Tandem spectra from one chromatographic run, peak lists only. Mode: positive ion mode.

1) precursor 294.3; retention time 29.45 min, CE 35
249.0 | 100 / 250.1 | 8

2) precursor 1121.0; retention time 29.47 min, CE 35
883.7 | 46 / 990.9 | 53 / 1005.0 | 61 / 1037.8 | 85 / 1054.2 | 52 / 1055.2 | 47 / 1063.8 | 71 / 1067.4 | 63 /
1075.8 | 69 / 1077.9 | 44 / 1078.5 | 44 / 1081.4 | 49 / 1088.9 | 100 / 1091.6 | 92 / 1098.6 | 51 / 1100.3 | 92 /
1102.3 | 52 / 1103.6 | 55

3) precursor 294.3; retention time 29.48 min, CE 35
173.1 | 2 / 249.0 | 100 / 250.0 | 9

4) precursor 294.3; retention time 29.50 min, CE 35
173.1 | 3 / 249.1 | 100 / 250.1 | 9

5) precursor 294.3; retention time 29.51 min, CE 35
173.0 | 2 / 249.0 | 100 / 250.0 | 8

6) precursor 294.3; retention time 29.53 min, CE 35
249.0 | 100 / 250.1 | 10

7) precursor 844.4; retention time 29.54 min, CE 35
741.9 | 42 / 747.1 | 44 / 756.3 | 36 / 758.1 | 36 / 775.2 | 29 / 786.1 | 31 / 787.7 | 28 / 806.9 | 77 /
808.6 | 56 / 809.5 | 54 / 810.9 | 87 / 811.8 | 45 / 816.6 | 58 / 817.2 | 57 / 820.6 | 58 / 822.5 | 45 /
826.9 | 79 / 829.3 | 100

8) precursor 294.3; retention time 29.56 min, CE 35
173.0 | 3 / 249.0 | 100 / 250.1 | 9

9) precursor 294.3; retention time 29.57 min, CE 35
173.0 | 3 / 249.0 | 100 / 250.1 | 11

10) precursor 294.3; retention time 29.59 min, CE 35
249.1 | 100 / 250.2 | 9

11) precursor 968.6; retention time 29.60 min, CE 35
803.0 | 40 / 808.4 | 62 / 852.2 | 43 / 853.6 | 33 / 855.7 | 56 / 860.0 | 60 / 901.5 | 42 / 909.0 | 62 /
924.5 | 43 / 927.9 | 35 / 929.0 | 69 / 941.2 | 42 / 943.6 | 35 / 946.2 | 58 / 948.8 | 100 / 950.7 | 64 /
951.7 | 53 / 952.9 | 98

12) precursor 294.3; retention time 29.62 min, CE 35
173.1 | 2 / 249.0 | 100 / 250.1 | 11

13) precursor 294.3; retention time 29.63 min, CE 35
249.1 | 100 / 250.2 | 11

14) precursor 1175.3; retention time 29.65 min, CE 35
979.2 | 48 / 990.0 | 46 / 1029.4 | 50 / 1065.9 | 42 / 1091.6 | 52 / 1092.5 | 41 / 1105.7 | 55 / 1111.1 | 61 /
1130.6 | 91 / 1131.9 | 54 / 1133.9 | 57 / 1135.2 | 48 / 1143.6 | 59 / 1144.7 | 59 / 1147.6 | 58 / 1152.4 | 60 /
1154.7 | 100 / 1156.5 | 78

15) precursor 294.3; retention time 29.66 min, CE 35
173.0 | 3 / 249.1 | 100 / 250.1 | 9

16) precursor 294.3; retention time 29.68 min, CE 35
173.0 | 3 / 249.0 | 100 / 250.1 | 8

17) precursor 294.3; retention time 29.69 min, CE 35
173.0 | 2 / 249.0 | 100 / 250.1 | 9

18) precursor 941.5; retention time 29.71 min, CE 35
798.2 | 38 / 827.2 | 75 / 847.7 | 73 / 862.9 | 49 / 866.2 | 30 / 875.4 | 31 / 878.5 | 82 / 889.7 | 39 /
894.9 | 100 / 897.3 | 36 / 900.0 | 32 / 915.6 | 33 / 917.5 | 64 / 919.8 | 57 / 922.5 | 38 / 923.1 | 38 /
924.8 | 53 / 926.9 | 83

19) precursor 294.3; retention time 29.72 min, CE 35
173.1 | 3 / 249.1 | 100 / 250.2 | 9

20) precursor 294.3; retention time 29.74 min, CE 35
173.1 | 3 / 249.0 | 100 / 250.1 | 10

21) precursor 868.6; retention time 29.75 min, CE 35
772.2 | 45 / 786.4 | 49 / 787.3 | 66 / 796.3 | 40 / 802.1 | 43 / 805.6 | 38 / 808.8 | 42 / 816.5 | 39 /
817.6 | 38 / 819.0 | 61 / 832.6 | 73 / 839.5 | 47 / 847.2 | 68 / 848.6 | 100 / 849.7 | 45 / 852.7 | 72 /
853.5 | 47 / 854.5 | 38

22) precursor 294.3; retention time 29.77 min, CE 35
173.0 | 3 / 249.0 | 100 / 250.2 | 9

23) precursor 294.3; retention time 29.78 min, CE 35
249.0 | 100 / 250.1 | 10

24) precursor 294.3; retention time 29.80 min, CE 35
173.1 | 2 / 249.1 | 100 / 250.1 | 9

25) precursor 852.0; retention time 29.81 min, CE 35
731.0 | 38 / 735.8 | 78 / 738.6 | 39 / 765.1 | 56 / 772.2 | 40 / 777.8 | 77 / 783.0 | 44 / 788.0 | 48 /
794.8 | 63 / 802.9 | 57 / 806.0 | 44 / 807.1 | 49 / 811.6 | 49 / 826.7 | 46 / 829.5 | 97 / 830.2 | 84 /
834.2 | 100 / 836.2 | 43

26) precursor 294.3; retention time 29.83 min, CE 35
173.0 | 3 / 249.0 | 100 / 250.2 | 9

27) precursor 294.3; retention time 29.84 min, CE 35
173.0 | 2 / 249.1 | 100 / 250.1 | 8

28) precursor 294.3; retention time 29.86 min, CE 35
173.0 | 2 / 249.0 | 100 / 250.1 | 11

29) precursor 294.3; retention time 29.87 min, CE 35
173.1 | 2 / 249.1 | 100 / 250.1 | 9

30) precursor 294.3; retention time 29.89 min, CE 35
173.0 | 3 / 249.0 | 100 / 250.1 | 12

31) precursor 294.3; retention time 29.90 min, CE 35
173.0 | 3 / 249.1 | 100 / 250.0 | 9

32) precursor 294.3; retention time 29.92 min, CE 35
249.1 | 100 / 250.1 | 10

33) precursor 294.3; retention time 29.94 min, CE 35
173.1 | 2 / 249.1 | 100 / 250.2 | 9

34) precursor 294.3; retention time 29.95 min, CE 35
173.0 | 2 / 249.0 | 100 / 250.1 | 11

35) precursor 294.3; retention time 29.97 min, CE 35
173.1 | 3 / 249.1 | 100 / 250.0 | 10

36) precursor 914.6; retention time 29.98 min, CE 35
794.1 | 39 / 795.1 | 54 / 804.0 | 40 / 805.9 | 48 / 829.4 | 54 / 842.9 | 60 / 859.9 | 48 / 867.1 | 33 /
869.3 | 36 / 871.8 | 32 / 873.2 | 41 / 880.0 | 43 / 881.6 | 100 / 882.9 | 91 / 886.1 | 32 / 895.7 | 89 /
897.4 | 42 / 899.4 | 41

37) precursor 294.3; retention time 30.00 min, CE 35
249.0 | 100 / 250.0 | 10

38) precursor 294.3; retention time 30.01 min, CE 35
173.2 | 3 / 249.1 | 100 / 250.1 | 11

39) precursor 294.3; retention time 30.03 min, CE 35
173.1 | 2 / 249.0 | 100 / 250.1 | 10

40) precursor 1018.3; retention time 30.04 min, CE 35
838.3 | 29 / 895.1 | 45 / 906.8 | 37 / 913.6 | 31 / 962.0 | 49 / 962.9 | 36 / 966.0 | 32 / 976.8 | 48 /
978.0 | 100 / 987.0 | 42 / 988.9 | 43 / 991.1 | 36 / 993.9 | 45 / 996.1 | 43 / 999.5 | 78 / 1000.3 | 60 /
1001.9 | 94 / 1005.8 | 43

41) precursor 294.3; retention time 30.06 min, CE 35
173.1 | 3 / 249.0 | 100 / 250.0 | 10

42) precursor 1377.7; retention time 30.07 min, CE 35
1238.2 | 43 / 1269.8 | 31 / 1292.2 | 37 / 1294.5 | 44 / 1307.9 | 36 / 1322.8 | 75 / 1325.3 | 35 / 1337.6 | 31 /
1339.6 | 95 / 1341.0 | 61 / 1342.4 | 74 / 1349.1 | 45 / 1352.7 | 40 / 1353.5 | 44 / 1355.0 | 54 / 1357.1 | 100 /
1357.8 | 46 / 1358.7 | 41

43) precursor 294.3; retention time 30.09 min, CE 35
173.1 | 3 / 249.0 | 100 / 250.2 | 9

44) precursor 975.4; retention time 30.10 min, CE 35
801.6 | 26 / 810.5 | 30 / 839.0 | 20 / 877.7 | 39 / 892.9 | 22 / 900.3 | 24 / 905.7 | 26 / 911.0 | 21 /
917.3 | 19 / 922.9 | 38 / 931.9 | 25 / 932.7 | 40 / 942.0 | 29 / 943.5 | 30 / 945.3 | 19 / 953.9 | 34 /
955.4 | 100 / 957.4 | 26

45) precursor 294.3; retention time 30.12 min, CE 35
173.1 | 3 / 249.1 | 100 / 250.1 | 9

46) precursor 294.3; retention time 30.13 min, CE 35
173.1 | 4 / 249.0 | 100 / 250.1 | 9

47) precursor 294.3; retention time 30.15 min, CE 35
173.2 | 2 / 249.1 | 100 / 250.1 | 8

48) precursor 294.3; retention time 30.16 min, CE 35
173.0 | 2 / 249.0 | 100 / 250.0 | 10

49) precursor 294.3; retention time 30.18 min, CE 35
173.1 | 2 / 249.0 | 100 / 250.2 | 11

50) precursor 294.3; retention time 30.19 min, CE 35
249.0 | 100 / 250.1 | 9

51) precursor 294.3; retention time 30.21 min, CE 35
173.0 | 3 / 249.0 | 100 / 250.1 | 9

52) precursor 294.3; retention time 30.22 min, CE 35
173.1 | 2 / 249.1 | 100 / 250.1 | 11

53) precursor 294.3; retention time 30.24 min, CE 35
173.0 | 2 / 249.1 | 100 / 250.0 | 9

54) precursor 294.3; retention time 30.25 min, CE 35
173.1 | 2 / 249.1 | 100 / 250.1 | 9

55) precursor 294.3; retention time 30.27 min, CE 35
173.0 | 2 / 249.0 | 100 / 250.1 | 11

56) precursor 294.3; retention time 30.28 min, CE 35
173.1 | 2 / 249.1 | 100 / 250.1 | 10

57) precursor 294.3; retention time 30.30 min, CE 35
173.0 | 2 / 249.1 | 100 / 250.2 | 9

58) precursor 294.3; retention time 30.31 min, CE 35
249.0 | 100 / 250.1 | 8

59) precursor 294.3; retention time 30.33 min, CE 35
173.1 | 2 / 249.0 | 100 / 250.1 | 7

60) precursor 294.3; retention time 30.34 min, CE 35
249.1 | 100 / 250.2 | 8

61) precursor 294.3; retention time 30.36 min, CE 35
173.1 | 2 / 249.1 | 100 / 250.1 | 11

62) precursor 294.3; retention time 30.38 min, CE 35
249.0 | 100 / 250.1 | 9

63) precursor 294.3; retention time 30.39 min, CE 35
173.1 | 2 / 249.1 | 100 / 250.1 | 11

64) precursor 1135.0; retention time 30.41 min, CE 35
851.6 | 85 / 1035.1 | 63 / 1052.8 | 53 / 1064.1 | 76 / 1068.6 | 53 / 1073.1 | 55 / 1094.6 | 50 / 1097.2 | 52 /
1098.2 | 60 / 1101.3 | 55 / 1102.4 | 76 / 1107.3 | 78 / 1108.1 | 54 / 1109.4 | 100 / 1111.8 | 56 / 1113.4 | 56 /
1114.2 | 59 / 1116.5 | 87

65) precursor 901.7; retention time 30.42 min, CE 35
802.6 | 63 / 809.1 | 57 / 810.1 | 46 / 823.6 | 54 / 824.5 | 44 / 827.4 | 100 / 835.6 | 58 / 850.4 | 46 /
857.8 | 44 / 862.2 | 64 / 864.3 | 57 / 868.3 | 85 / 871.0 | 79 / 872.3 | 45 / 879.7 | 51 / 881.4 | 83 /
883.3 | 54 / 888.3 | 68

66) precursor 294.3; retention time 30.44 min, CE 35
173.0 | 2 / 249.0 | 100 / 250.1 | 9

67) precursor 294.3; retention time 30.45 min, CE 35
173.1 | 2 / 249.1 | 100 / 250.1 | 7

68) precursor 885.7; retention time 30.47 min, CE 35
756.6 | 55 / 810.3 | 87 / 814.5 | 36 / 822.4 | 28 / 828.2 | 29 / 829.5 | 39 / 839.5 | 70 / 844.9 | 26 /
847.1 | 59 / 848.7 | 33 / 850.3 | 29 / 854.7 | 27 / 858.0 | 100 / 862.4 | 34 / 863.1 | 49 / 867.4 | 37 /
869.2 | 50 / 869.8 | 45

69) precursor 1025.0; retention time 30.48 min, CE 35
824.9 | 51 / 853.2 | 51 / 881.0 | 59 / 882.7 | 60 / 910.0 | 97 / 914.4 | 51 / 940.0 | 65 / 942.3 | 100 /
973.0 | 59 / 986.6 | 53 / 988.0 | 95 / 992.0 | 79 / 993.8 | 72 / 998.8 | 64 / 1004.3 | 64 / 1005.5 | 72 /
1007.4 | 51 / 1009.9 | 57

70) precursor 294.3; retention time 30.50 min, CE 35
249.1 | 100 / 250.1 | 10

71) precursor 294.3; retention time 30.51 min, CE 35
173.0 | 2 / 249.0 | 100 / 250.1 | 10

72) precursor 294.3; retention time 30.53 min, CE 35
173.0 | 3 / 249.0 | 100 / 250.0 | 10

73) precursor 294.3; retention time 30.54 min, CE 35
173.1 | 2 / 249.0 | 100 / 250.1 | 8

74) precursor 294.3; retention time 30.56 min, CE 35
173.0 | 3 / 249.0 | 100 / 250.2 | 8

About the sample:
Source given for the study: Arabidopsis thaliana
Acquired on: LTQ-FT (Thermo Fisher Scientific)
Sample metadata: ecotype: T87; tissue: culture cell; organism: Arabidopsis thaliana
Dataset: Arabidopsis thaliana T87 culture cell metabolite analysis
